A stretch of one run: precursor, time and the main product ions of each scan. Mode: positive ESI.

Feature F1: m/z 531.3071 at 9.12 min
125.0210 64
126.0646 77
151.0733 63
159.0826 84
174.9629 85
191.0976 79
193.0504 71
200.9523 84
226.9509 137
287.2334 61
307.1434 64
329.2319 59
343.0934 78
358.3098 61
366.9009 59
392.3383 63
461.2436 88
463.3411 999
464.3444 588
465.3527 114
471.3253 74
471.3658 71
472.3542 70
473.3019 70
489.4089 77
528.4011 63
529.3336 68
529.3887 77

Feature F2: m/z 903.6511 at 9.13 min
200.9584 95
226.9508 248
227.9438 91
277.1077 120
294.9376 108
325.0276 89
336.9262 128
362.9238 195
422.8818 83
429.2368 116
429.8637 97
430.9171 270
446.8931 106
460.3464 128
463.3396 999
464.3485 282
465.3365 128
466.3521 112
485.3120 85
498.8878 85
498.9188 126
511.3192 91
545.4884 87
554.2994 91
636.8857 91
692.8545 87
763.2938 130
805.8454 158

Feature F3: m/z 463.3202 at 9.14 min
90.9833 985
107.0812 362
178.1229 652
193.0863 927
205.0867 652
205.1152 739
239.0952 536
242.2908 536
291.1526 869
376.3038 652
393.2139 420
413.0762 753
419.3166 463
445.2832 999
446.3463 478
461.3188 999

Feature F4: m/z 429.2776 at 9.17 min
95.0868 194
109.1003 232
110.1108 164
120.0400 245
127.1143 222
132.0003 82
137.0575 133
139.0709 177
158.9607 665
172.1231 157
187.0343 269
203.1044 123
205.0428 999
206.0419 164
226.9520 395
227.9551 167
247.2469 157
293.1757 72
305.2341 201
315.0826 153
369.1943 160
425.3889 75
426.3006 95
427.2832 160
427.3491 157
427.3861 130

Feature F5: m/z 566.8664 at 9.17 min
123.0811 55
141.0919 57
145.0625 53
158.9621 58
163.0398 61
183.0188 49
184.0542 73
205.1231 47
226.9506 312
227.9521 95
231.1392 47
247.0936 43
252.8707 43
277.1417 61
383.3383 54
406.3275 42
419.3478 45
428.2876 43
429.2117 65
429.2934 999
429.3624 66
430.2982 367
432.3055 46
433.2484 42
475.3809 60
499.3320 49
501.3135 47
565.3303 71

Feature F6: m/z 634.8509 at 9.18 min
126.0955 56
158.9613 57
181.1203 68
191.1465 73
195.0986 60
208.9431 74
221.1172 71
226.9521 317
232.9035 66
233.1192 57
243.0962 59
249.1658 59
294.9366 89
307.2959 73
313.1392 71
347.2853 64
362.9406 67
429.2951 999
430.2981 312
430.9070 67
431.3001 253
479.3640 65
497.2834 116
499.3637 68
501.9286 58
507.3202 60
535.3916 66
573.3889 73

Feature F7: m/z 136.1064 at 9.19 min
93.0547 61
94.0672 58
105.0563 60
106.0673 220
107.0725 54
114.9241 59
115.0521 73
118.0774 71
118.8377 46
119.0743 53
120.0814 351
121.0881 999
122.0906 110
134.0971 115

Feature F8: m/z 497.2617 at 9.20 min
121.1047 25
127.0363 23
131.0923 31
149.0936 25
158.9651 63
165.0899 26
183.1461 26
205.0412 27
226.9514 65
229.1263 32
238.1086 34
241.1863 26
246.9632 26
360.3169 25
383.3164 24
422.4525 22
428.8166 22
429.2958 999
429.3633 25
429.4474 22
430.0939 24
430.3031 261
431.3111 85
433.9670 22
479.3091 24
494.5430 23
495.3027 319
495.7243 23

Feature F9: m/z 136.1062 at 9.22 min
91.0520 97
92.0648 69
104.0489 100
106.0634 179
107.0689 64
107.0833 93
108.0845 79
118.0665 128
120.0805 847
121.0889 999
122.0907 190
123.0462 47
123.1014 66
124.0771 76
125.0767 85
132.0831 71
133.0868 62
134.0954 307

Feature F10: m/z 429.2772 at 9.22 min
90.9757 259
121.1019 226
129.0495 288
139.0761 451
141.0567 259
149.0547 307
156.1370 211
158.9659 999
187.0376 298
205.0520 456
226.9490 231
235.0016 106
305.2421 226
311.2906 235
312.2921 178
389.1557 149
391.3299 178
418.4369 211
426.9310 130
427.2312 207
427.3401 312

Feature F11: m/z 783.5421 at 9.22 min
131.0831 30
158.9626 37
226.9530 78
265.9648 24
268.0460 32
277.1773 25
282.1830 28
301.1431 30
336.9247 29
390.3109 27
393.1942 25
393.2992 999
393.4350 25
394.3022 250
395.2947 43
411.2783 32
413.2670 726
414.2706 264
415.0972 27
415.2734 45
431.2633 26
446.9089 35
461.1497 26
472.3076 27
558.8398 25
562.4116 27
565.2820 27
580.4560 26

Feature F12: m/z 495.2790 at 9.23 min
129.0721 98
158.9653 133
158.9923 115
165.0873 209
169.8414 85
173.1016 86
177.0885 71
183.0437 100
199.0217 81
203.9057 83
207.0924 108
215.0782 102
223.1290 98
226.9482 161
255.1225 83
318.9425 71
319.1665 113
352.9168 98
363.2884 88
371.2711 90
392.4763 100
419.4267 69
429.2979 999
430.2802 69
430.3138 104
433.4529 67
444.2466 115
493.3354 119

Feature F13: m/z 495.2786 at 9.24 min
90.9753 250
115.0729 312
132.0504 337
147.0828 281
157.0851 337
158.9635 999
160.9499 318
171.0826 331
209.1298 275
217.1222 344
226.9484 443
229.1131 287
233.1128 325
235.0795 300
281.1296 287
297.1620 318
332.8914 262
352.1230 275
394.2942 275
429.2964 568
430.2977 269
430.8445 275
441.3047 262
463.3340 331
474.3612 518
485.1367 381
493.3861 506
493.4259 262

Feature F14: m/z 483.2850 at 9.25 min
143.0463 343
153.0506 245
161.0938 312
165.0917 398
172.1150 349
181.0799 270
189.0882 288
195.0595 362
197.0550 355
201.0530 337
207.1029 337
230.0539 331
236.8959 386
259.0521 374
287.2297 729
305.2416 999
306.2540 484
315.2625 270
391.3153 858
413.2603 398
415.2453 251
417.3013 478
419.3269 405
457.3262 380
480.2483 306
481.2650 245
481.3611 239
481.5489 343

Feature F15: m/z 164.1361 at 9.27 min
95.0091 94
107.0705 131
107.0931 204
108.0860 94
119.0585 119
120.0771 235
121.0911 161
122.0988 174
134.0964 490
135.1044 999
135.1697 64
136.0992 171
148.0087 55
148.1055 94
148.8888 73
149.1171 372

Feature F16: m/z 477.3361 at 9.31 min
172.0126 349
181.0766 356
189.0985 322
217.0746 383
223.0885 281
239.1056 397
248.9102 164
255.9613 390
258.1406 322
279.1799 226
280.1018 301
304.1557 322
310.1093 301
391.1928 349
391.3131 356
394.4667 342
406.3296 294
409.1749 219
415.3290 226
418.3317 322
423.1978 322
441.2656 308
457.5118 130
459.3356 123
460.1250 151
463.0368 219
475.2659 294
475.3296 999

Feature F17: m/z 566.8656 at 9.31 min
158.9636 385
159.9672 75
170.9935 83
226.9495 999
227.9545 83
228.9587 58
231.9254 92
294.9421 70
295.9375 59
297.0718 84
310.9194 73
335.8816 70
363.2930 66
391.3188 88
414.2711 69
421.2553 58
428.2485 75
429.2746 86
443.3126 70
446.1536 95
452.9472 58
457.3501 67
476.8638 84
501.3578 108
502.3499 88
531.3582 66
564.8119 69
565.1809 135

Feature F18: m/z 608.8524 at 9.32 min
115.0725 125
135.0004 139
162.9095 118
200.9514 999
205.0395 113
226.9497 161
251.1571 125
270.9810 116
336.9250 735
338.9194 149
348.1929 123
377.3003 224
404.9140 359
405.9125 137
419.3051 137
477.3420 113
519.3886 125
539.3704 125
540.1334 116
541.3366 128
541.3897 113
543.3713 123
543.4130 144
543.4548 128
573.4481 123
605.4335 191
606.4496 220
606.4897 123

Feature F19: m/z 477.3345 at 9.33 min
125.0231 658
136.0717 609
147.1122 597
158.9770 548
165.0487 536
182.0808 695
191.0369 829
193.1138 402
205.0723 609
245.0586 670
245.1272 817
255.0882 463
260.1704 439
265.1018 634
307.1082 548
343.1188 427
344.1924 427
363.2766 427
390.6525 414
405.3393 597
409.2784 451
430.2967 548
461.3542 402
474.3845 475
475.2671 573
475.3282 999
475.4861 463
475.5208 768

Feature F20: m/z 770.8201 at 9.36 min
184.0727 143
226.9513 954
228.9512 122
232.9009 135
294.9361 326
297.0807 170
299.1286 140
322.8888 146
325.0667 130
352.8864 140
362.9268 999
379.2432 156
393.2924 132
394.2994 135
396.3175 143
404.9158 146
413.2572 138
414.2577 156
430.9154 130
475.3342 172
497.3320 257
501.3457 193
518.5055 175
615.8270 125
635.3340 125
662.9007 125
682.4318 167
701.4450 122

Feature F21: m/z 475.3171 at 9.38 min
115.0492 842
129.0531 785
139.0728 942
158.9660 771
161.0581 699
176.0771 656
184.8861 557
194.9951 656
200.9543 557
205.0739 785
226.9458 813
251.0880 471
273.1775 885
363.1532 414
391.2957 585
431.3517 999
441.3163 842
447.8330 400
458.3344 728
468.9057 300
473.3161 928
473.3674 571

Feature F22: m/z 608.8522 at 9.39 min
116.0418 99
158.0791 157
158.9586 132
161.0177 113
182.0180 92
197.0738 105
200.9503 999
201.0103 94
233.1123 103
249.1838 99
265.1359 107
265.9604 143
266.1609 103
313.1733 101
320.1570 95
362.9294 101
470.3419 95
489.3573 99
501.3505 109
503.3993 136
540.2867 107
559.4101 118
565.3815 277
574.8079 105
605.3926 115
605.4454 115
606.2161 101
607.3485 97

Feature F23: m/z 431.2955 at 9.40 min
90.9779 209
93.9007 123
105.9980 209
129.9909 245
137.1329 182
158.9631 999
160.9673 177
207.0581 222
226.9534 441
280.2589 227
281.1725 186
305.1811 150
311.2931 272
317.0950 241
317.1340 177
333.2213 231
345.2697 236
349.1189 213
355.1727 168
375.1982 286
410.4367 104
427.0435 82
427.5248 123
429.2961 141
429.4610 168

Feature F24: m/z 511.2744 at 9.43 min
123.0413 179
149.0954 201
150.1251 140
158.9641 89
184.8811 115
203.1014 188
215.1036 160
219.0562 115
222.1807 153
233.1129 166
238.9005 99
284.8896 131
288.0323 131
290.8018 169
310.9207 182
334.2764 86
420.3466 150
423.2773 124
429.3217 115
443.3080 999
444.3080 361
446.7693 86
467.3655 89
475.2722 175
476.9657 163
492.5380 207
508.3604 160
509.3877 99

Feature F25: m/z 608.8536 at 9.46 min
137.0573 117
158.9626 173
168.1098 138
197.0435 129
200.9526 999
200.9852 100
201.9570 156
205.0829 104
208.0605 110
210.0604 133
225.1151 127
226.9476 179
243.9405 111
268.9480 100
296.1644 113
336.9284 286
337.2153 111
343.1691 108
377.3026 110
404.9140 108
471.3014 113
471.3403 104
475.3281 135
539.3351 129
563.3862 106
577.4410 102
605.4397 167
606.4448 173

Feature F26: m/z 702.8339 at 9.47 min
128.9514 101
158.9617 197
179.0872 101
222.1505 134
226.9491 999
227.9603 105
273.0789 103
280.8821 101
294.9338 208
295.9325 105
304.9689 130
329.2297 109
362.7854 105
362.9215 308
363.2993 118
363.9235 105
364.2919 107
381.3058 143
429.3164 101
443.3087 107
474.3212 115
498.3130 103
500.3498 128
541.8561 138
549.3589 107
633.4772 101
665.2870 113
685.3948 101

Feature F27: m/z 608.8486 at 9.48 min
99.1282 101
129.9908 81
158.9617 99
199.8692 89
200.9487 999
201.9566 107
265.1457 79
294.9391 81
327.1782 84
336.9315 146
369.1893 83
397.2152 110
431.3394 94
433.3189 110
447.3446 89
455.2911 78
475.3490 91
521.3414 78
523.3428 89
523.3883 84
541.3605 81
562.4362 78
563.5033 83
575.3950 86
605.4249 105
605.7262 91
606.4116 114
606.4473 79

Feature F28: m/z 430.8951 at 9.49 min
90.9762 432
109.1000 104
149.1024 161
158.9624 999
159.9706 158
160.9522 142
161.0962 145
163.1131 202
168.0349 117
170.0869 161
187.0330 154
187.1419 76
211.0508 205
218.2319 117
224.9149 148
226.9524 432
227.9576 110
229.2033 50
257.0680 101
262.2149 214
271.0898 148
300.0023 91
326.2110 91
363.1764 85
383.1466 101
386.2772 240
429.3011 154

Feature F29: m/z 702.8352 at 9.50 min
158.9650 84
160.9674 105
216.9256 71
226.9490 999
227.9546 68
241.0644 73
265.9568 67
294.9319 162
349.0930 89
362.9247 385
363.9315 135
391.3080 77
393.2946 73
426.9409 77
430.9074 103
431.9146 67
447.3578 93
487.2074 77
497.3263 66
498.8887 103
501.3680 114
510.2459 88
595.3389 73
601.3754 66
633.4867 96
637.4449 87
643.4485 96
700.7676 68

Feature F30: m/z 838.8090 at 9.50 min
226.9489 810
227.9516 148
294.9423 170
295.9554 205
307.0860 246
308.1017 173
312.1180 167
349.2195 145
362.9230 936
363.9296 173
367.9327 148
381.3334 158
404.9037 164
430.9104 999
431.3606 176
432.8416 173
447.1894 151
448.3433 142
485.3510 183
501.3480 148
566.8907 312
568.8740 148
612.4410 145
621.8693 151
667.5226 192
770.6035 164
771.4749 148
812.8617 148

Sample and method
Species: Acropora yongei
Mass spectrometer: maXis
Preparation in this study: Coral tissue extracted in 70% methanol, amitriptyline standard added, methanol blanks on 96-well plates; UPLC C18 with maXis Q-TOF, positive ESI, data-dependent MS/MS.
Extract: 70% methanol
Material: coral tissue extract
Method: C18 UPLC, positive ESI, maXis Q-TOF
Dataset: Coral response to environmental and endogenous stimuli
